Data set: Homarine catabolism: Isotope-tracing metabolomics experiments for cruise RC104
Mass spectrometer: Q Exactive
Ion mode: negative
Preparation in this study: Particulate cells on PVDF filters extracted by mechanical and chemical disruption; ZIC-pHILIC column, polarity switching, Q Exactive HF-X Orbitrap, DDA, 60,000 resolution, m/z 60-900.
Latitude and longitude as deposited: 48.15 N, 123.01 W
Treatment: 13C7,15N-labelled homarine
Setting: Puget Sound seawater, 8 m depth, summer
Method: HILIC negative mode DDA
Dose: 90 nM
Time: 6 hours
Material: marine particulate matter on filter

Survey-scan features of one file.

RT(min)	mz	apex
9.90	201.8013	5.7e4
9.90	162.8396	4.2e4
9.90	186.9238	3.9e4
9.90	214.7825	3.6e4
9.90	116.8921	2.6e4
9.90	199.1695	1.4e4
9.92	154.8744	4.1e4
9.92	253.0925	3.7e4
9.92	216.7801	2.6e4
9.92	118.9504	1.3e4
9.94	131.0350	3.8e4
9.94	113.0343	1.4e4
9.96	138.8744	8.9e4
9.96	116.8921	3.3e4
9.96	207.8981	2.0e4
9.96	206.7912	1.9e4
9.98	216.7904	5.5e4
9.98	185.9270	4.7e4
9.98	211.2792	3.7e4
9.98	289.0693	3.5e4
9.98	260.9799	3.0e4
9.98	166.8321	2.9e4
9.98	222.7835	2.4e4
9.98	179.8408	2.0e4
10.00	218.7883	9.0e4
10.00	171.8310	4.9e4
10.00	258.9818	3.0e4
10.00	208.7888	2.9e4
10.00	173.8280	2.5e4
10.00	135.8936	1.4e4
10.00	210.7863	1.4e4
10.00	184.9333	1.4e4
10.02	145.0508	9.7e4
10.02	158.8456	5.6e4
10.02	168.8352	4.7e4
10.02	111.0550	3.3e4
10.02	114.0183	2.1e4
10.02	174.8276	1.9e4
10.02	76.9576	1.8e4
10.02	118.8893	1.8e4
10.02	254.7368	1.5e4
10.02	184.8932	1.3e4
10.02	180.8586	1.3e4
10.04	92.0240	8.5e4
10.04	131.0350	7.5e4
10.04	130.0398	6.8e4
10.04	134.0347	6.1e4
10.04	97.9721	4.7e4
10.04	93.0081	4.4e4
10.04	118.0397	4.1e4
10.04	175.0615	4.1e4
10.04	217.0291	3.9e4
10.04	124.0503	3.9e4
10.04	171.8296	3.2e4
10.04	180.0656	2.5e4
10.04	108.0190	2.0e4
10.04	146.0348	1.9e4
10.04	198.0775	1.7e4
10.04	133.0588	1.3e4
10.06	138.8590	3.4e4
10.06	172.8311	1.6e4
10.06	170.8806	1.6e4
10.06	212.0257	1.4e4
10.08	136.8619	1.2e5
10.08	215.0319	9.0e4
10.08	116.8922	4.8e4
10.08	140.8713	3.9e4
10.08	187.0967	3.9e4
10.08	177.0771	2.2e4
10.08	172.0618	1.8e4
10.08	228.8056	1.4e4
10.08	123.0187	1.3e4
10.08	335.0170	1.2e4
10.10	61.1149	1.0e5
10.10	164.8383	9.4e4
10.12	204.8479	2.7e4
10.12	226.8084	2.7e4
10.12	137.9437	2.5e4
10.12	61.0156	2.1e4
10.12	190.8159	2.0e4
10.12	61.0046	1.6e4
10.12	216.0884	1.3e4
10.14	208.9339	5.3e4
10.14	114.8942	4.4e4
10.14	136.8606	3.4e4
10.14	198.9534	3.3e4
10.14	96.9530	1.6e4
10.14	61.0254	1.6e4
10.14	232.7971	1.5e4
10.16	136.8763	1.0e5
10.16	178.8329	5.4e4
10.16	330.9184	3.5e4
10.16	65.9972	1.9e4
10.16	216.8557	1.4e4
10.16	188.8182	1.4e4
10.16	286.9117	1.3e4
10.16	169.9163	1.2e4
10.18	145.0508	1.0e5
10.18	133.0507	6.2e4
10.18	157.0509	5.1e4
10.18	224.8113	4.5e4
10.18	189.0773	3.6e4
10.18	144.0555	2.8e4
10.18	116.0241	2.4e4
10.18	332.9154	2.4e4
10.18	195.9347	1.3e4
10.21	346.8908	1.2e4
10.22	131.0351	5.6e4
10.22	116.8921	3.9e4
10.22	160.0505	1.8e4
10.24	169.8325	1.1e5
10.24	61.1149	9.2e4
10.24	312.9080	4.5e4
10.24	212.9392	3.6e4
10.24	214.9364	2.7e4
10.24	258.9207	2.7e4
10.24	188.8470	2.5e4
10.24	314.9050	2.0e4
10.26	210.9309	3.3e4
10.26	154.9927	1.9e4
10.26	125.8990	1.2e4
10.28	252.9411	3.4e4
10.28	190.8440	1.7e4
10.30	155.0009	8.9e4
10.30	138.8744	6.6e4
10.30	190.8762	2.3e4
10.30	172.8311	2.0e4
10.30	121.0394	2.0e4
10.30	186.8498	1.9e4
10.30	61.0202	1.4e4
10.30	172.0064	1.4e4
10.32	212.0180	2.0e4
10.32	61.0062	1.5e4
10.32	139.9410	1.4e4
10.34	198.9536	4.7e4
10.34	187.8825	1.6e4
10.36	116.0026	5.2e4
10.36	93.9593	5.1e4
10.36	160.8426	3.5e4
10.38	61.1150	8.1e4
10.38	127.0500	5.5e4
10.38	216.0982	3.9e4
10.38	96.9588	2.4e4
10.41	145.0508	7.9e4
10.41	96.9208	7.5e4
10.41	159.0666	2.5e4
10.43	150.9492	1.5e4
10.45	159.0764	1.5e4
10.47	87.0074	4.6e4
10.49	96.9207	6.4e4
10.49	61.0164	3.2e4
10.49	95.9564	1.8e4
10.49	172.0064	1.8e4
10.49	196.0641	1.6e4
10.49	118.0034	1.3e4
10.51	131.0351	6.7e4
10.51	123.0186	2.3e4
10.51	116.0241	2.1e4
10.51	208.9019	1.2e4
10.51	204.8246	1.2e4
10.53	246.0568	5.8e4
10.53	116.0025	5.5e4
10.55	110.0346	4.1e4
10.57	92.0240	9.4e4
10.57	145.0508	9.1e4
10.57	93.0081	5.1e4
10.57	66.0084	4.1e4
10.57	108.9185	3.5e4
10.57	90.0084	3.0e4
10.57	69.0081	2.6e4
10.57	160.0506	1.9e4
10.57	162.0663	1.9e4
10.57	84.0190	1.9e4
10.57	120.0191	1.8e4
10.57	134.0711	1.7e4
10.57	158.0460	1.7e4
10.57	140.0454	1.5e4
10.57	138.0298	1.5e4
10.57	185.9486	1.3e4
10.60	250.0484	7.4e4
10.60	289.0693	3.5e4
10.60	91.9654	2.2e4
10.60	61.0166	2.1e4
10.60	132.9531	1.8e4
10.60	110.9155	1.4e4
10.62	96.9207	7.4e4
10.62	125.9451	5.8e4
10.62	157.0509	3.1e4
10.62	462.9891	2.5e4
10.62	164.0376	1.3e4
10.64	112.9843	8.6e4
10.64	122.0347	5.7e4
10.64	144.9688	5.0e4
10.64	117.9997	4.9e4
10.64	172.0274	3.3e4
10.64	175.0616	3.3e4
10.64	130.9560	3.0e4
10.64	138.0661	1.8e4
10.64	113.0343	1.7e4
10.64	248.9789	1.5e4
10.64	80.0241	1.5e4
10.64	105.9881	1.4e4
10.64	460.9919	1.4e4
10.66	123.9480	6.8e4
10.66	193.9782	3.9e4
10.66	197.9724	3.1e4
10.66	149.0444	2.0e4
10.66	291.0665	1.8e4
10.66	171.0032	1.6e4
10.68	96.9858	2.8e4
10.68	219.0448	2.6e4
10.68	200.9995	2.5e4
10.68	249.0547	2.4e4
10.68	132.0291	1.6e4
10.68	284.2672	1.2e4
10.70	217.0478	6.3e4
10.70	130.0497	3.7e4
10.70	157.0509	2.7e4
10.70	174.8278	1.3e4
10.73	184.0065	6.1e4
10.73	145.0494	3.5e4
10.73	96.9515	2.4e4
10.73	127.9422	2.0e4
10.73	181.0708	1.3e4
10.75	99.9688	6.5e4
10.75	108.9006	5.3e4
10.75	105.0180	4.4e4
10.75	106.9214	3.9e4
10.75	110.8977	3.5e4
10.75	96.9861	2.9e4
10.75	138.0184	1.5e4
10.75	169.0060	1.2e4
10.77	195.9753	5.0e4
10.77	173.0809	3.0e4
10.77	169.8341	2.6e4
10.77	95.9845	1.9e4
10.77	99.0073	1.4e4
10.79	131.0337	3.8e4
10.79	125.0344	2.8e4
10.81	112.9979	2.8e4
10.81	224.0066	1.4e4
10.83	61.1149	7.1e4
10.85	130.8964	2.7e4
10.85	172.0063	2.0e4
10.85	61.0024	1.4e4
10.85	118.0214	1.4e4
10.87	96.9857	3.4e4
10.87	119.0337	2.1e4
10.87	174.8275	1.5e4
10.89	61.0163	3.3e4
10.89	277.0925	2.8e4
10.89	114.0183	2.4e4
10.89	153.8675	2.3e4
10.91	154.0168	9.3e4
10.91	96.9208	8.3e4
10.91	68.0128	7.0e4
10.91	65.0132	7.0e4
10.91	214.0811	6.3e4
10.91	120.0554	6.2e4
10.91	95.0238	4.6e4
10.91	163.0615	4.1e4
10.91	107.0237	3.9e4
10.91	108.0190	3.8e4
10.91	65.9972	3.6e4
10.91	200.9996	3.4e4
10.91	159.0667	3.3e4
10.91	160.8426	3.3e4
10.91	102.0183	2.6e4
10.91	165.0773	2.6e4
10.91	111.0551	2.4e4
10.91	211.2790	1.8e4
10.91	152.0455	1.7e4
10.91	123.0187	1.6e4
10.91	132.0290	1.5e4
10.91	104.0241	1.4e4
10.93	116.0026	6.8e4
10.93	63.9912	6.5e4
10.93	288.8767	2.1e4
10.93	129.0545	1.4e4
10.96	167.0122	3.9e4
10.96	96.9507	2.8e4
10.96	286.8797	2.5e4
10.96	96.0078	2.4e4
10.96	96.7223	2.4e4
10.96	150.8864	1.6e4
10.96	171.9135	1.6e4
10.96	210.9310	1.5e4
10.98	157.0096	9.1e4
10.98	245.0427	4.3e4
10.98	169.9164	2.4e4
10.98	61.9780	2.1e4
10.98	61.0037	1.7e4
10.98	173.0446	1.5e4
11.00	128.0341	5.8e4
11.00	128.9979	3.0e4
11.00	115.9196	2.5e4
11.00	72.9918	2.1e4
11.00	96.9827	1.6e4
11.02	116.0340	4.2e4
11.02	61.9979	3.1e4
11.02	195.9347	2.1e4
11.02	254.9382	1.5e4
11.04	61.1149	8.5e4
11.04	61.0165	3.7e4
11.04	97.2155	2.9e4
11.04	96.7223	2.5e4
11.04	130.9950	2.4e4
11.04	160.0605	2.2e4
11.04	166.0807	1.6e4
11.05	96.9208	8.2e4
11.05	135.0287	5.5e4
11.05	157.0608	2.8e4
11.08	167.0777	9.5e4
11.08	62.9840	3.4e4
11.08	199.0040	2.0e4
11.08	100.0026	1.8e4
11.10	114.9190	1.1e5
11.10	100.9697	4.6e4
11.10	252.9411	3.0e4
11.10	166.0743	2.8e4
11.10	204.8246	2.6e4
11.10	246.1091	2.2e4
11.12	136.8796	3.0e4
11.12	217.0292	2.4e4
11.12	258.9208	2.1e4
11.12	273.1202	1.4e4
11.14	188.8470	3.6e4
11.14	139.9410	2.1e4
11.14	179.0930	2.0e4
11.14	135.8936	1.8e4
11.17	96.9535	3.5e4
11.18	61.0361	3.6e4
11.18	96.9588	2.3e4
11.18	190.8441	2.2e4
11.20	120.0554	5.3e4
11.20	148.0505	4.9e4
11.20	118.0398	4.6e4
11.20	121.0507	4.6e4
11.20	171.0667	4.5e4
11.20	133.0507	4.5e4
11.20	157.0509	3.9e4
11.20	96.9758	3.3e4
11.20	161.9017	3.2e4
11.20	238.7920	2.5e4
11.20	202.8275	2.3e4
11.20	211.2788	2.1e4
11.20	138.0185	1.6e4
11.20	123.6743	1.3e4
11.22	118.0497	3.8e4
11.24	240.7890	3.8e4
11.24	179.0552	3.7e4
11.24	216.8556	2.8e4
11.24	242.7861	2.8e4
11.24	96.9861	2.8e4
11.24	71.0125	2.6e4
11.24	172.9101	2.2e4
11.24	170.8808	2.1e4
11.24	243.0982	1.9e4
11.24	210.9310	1.6e4
11.24	220.8259	1.5e4
11.24	130.9241	1.5e4
11.24	61.0021	1.4e4
11.26	186.8818	9.1e4
11.26	160.8426	4.2e4
11.26	189.8797	2.7e4
11.26	228.0694	2.4e4
11.26	116.9164	2.2e4
11.26	215.8591	1.7e4
11.26	61.0257	1.7e4
11.28	93.9593	6.8e4
11.28	166.8339	5.7e4
11.28	228.8056	4.9e4
11.28	190.8762	4.1e4
11.28	186.8499	3.2e4
11.28	227.8091	3.0e4
11.28	187.8826	2.8e4
11.28	171.9136	1.7e4
11.28	186.9237	1.5e4
11.28	286.7648	1.3e4
11.30	188.8789	1.0e5
11.30	84.0077	8.7e4
11.30	206.8453	7.7e4
11.30	222.8143	7.2e4
11.30	225.8121	3.6e4
11.30	136.8905	3.5e4
11.30	282.7703	2.7e4
11.30	222.8228	2.1e4
11.30	76.9576	1.6e4
11.30	155.8646	1.6e4
11.32	226.8085	1.0e5
11.32	168.9156	8.6e4
11.32	61.1149	8.6e4
11.32	113.9226	8.3e4
11.32	214.8584	6.6e4
11.32	215.0320	5.3e4
11.32	166.8357	5.2e4
11.32	208.8423	5.2e4
11.32	212.8612	4.9e4
11.32	204.8480	4.8e4
11.32	168.8311	3.1e4
